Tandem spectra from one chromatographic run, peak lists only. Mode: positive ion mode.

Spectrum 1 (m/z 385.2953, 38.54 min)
strong (>30%): 385.292
medium (5-30%): 106.906 137.041 163.837 198.117 239.261 250.257 273.026 274.030 327.143 378.830 383.154 383.186 383.279

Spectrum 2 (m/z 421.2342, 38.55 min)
strong (>30%): 130.161 146.990 221.056 222.912 268.167 307.022 308.906 308.942 351.086 351.245 365.162 419.275 419.305 421.235

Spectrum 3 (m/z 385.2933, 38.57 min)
strong (>30%): 385.293
medium (5-30%): 108.041 121.098 126.059 199.075 258.002 272.067 273.029 274.039 302.678 325.211 326.180 383.205 383.388

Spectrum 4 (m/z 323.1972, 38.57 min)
strong (>30%): 121.096 151.074 191.086 321.239 323.195
medium (5-30%): 142.069 197.079 244.840 253.115 254.088 282.031 285.271 308.149 321.145

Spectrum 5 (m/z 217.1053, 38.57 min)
strong (>30%): 199.117 217.103
medium (5-30%): 130.052 160.101 176.938

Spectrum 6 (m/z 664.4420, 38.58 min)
strong (>30%): 151.081 204.085 296.197 307.297 338.848 369.252 445.309 494.424 661.458 661.500 662.111 662.484 662.531 664.434

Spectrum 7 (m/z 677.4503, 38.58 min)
strong (>30%): 324.196 677.445
medium (5-30%): 117.087 197.230 225.043 248.159 257.156 281.184 307.186 323.199 422.270 497.307 502.073 675.467

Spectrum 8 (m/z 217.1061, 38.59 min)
strong (>30%): 131.850 160.083 215.130 217.105
medium (5-30%): 121.061 142.883 156.032 183.996 201.166 202.146 202.967 215.007

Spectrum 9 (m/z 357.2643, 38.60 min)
strong (>30%): 263.234 355.225 355.286 357.262
medium (5-30%): 107.085 111.082 133.111 134.114 175.156 195.855 241.076 264.237 296.320 354.287

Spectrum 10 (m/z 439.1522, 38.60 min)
strong (>30%): 371.163 389.168
medium (5-30%): 100.073 123.118 132.081 268.206 328.118 374.164 375.253 396.149 398.048 410.347 412.199 415.127

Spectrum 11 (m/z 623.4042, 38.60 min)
strong (>30%): 323.195 325.174 404.230 620.488 621.420 623.407
medium (5-30%): 135.048 161.132 192.074 324.197 356.371 551.689 620.412 621.870

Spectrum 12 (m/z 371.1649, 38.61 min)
strong (>30%): 371.163
medium (5-30%): 109.103 119.028 180.108 197.079 201.166 216.137 275.196 280.130 356.334 368.388 368.429 369.257 369.429

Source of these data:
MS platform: maXis
Dose: 2 mg per 100 uL
Material: plant feed
Run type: medium control
Data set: Autism MIA mouse model 20140808
Tags: proteomics
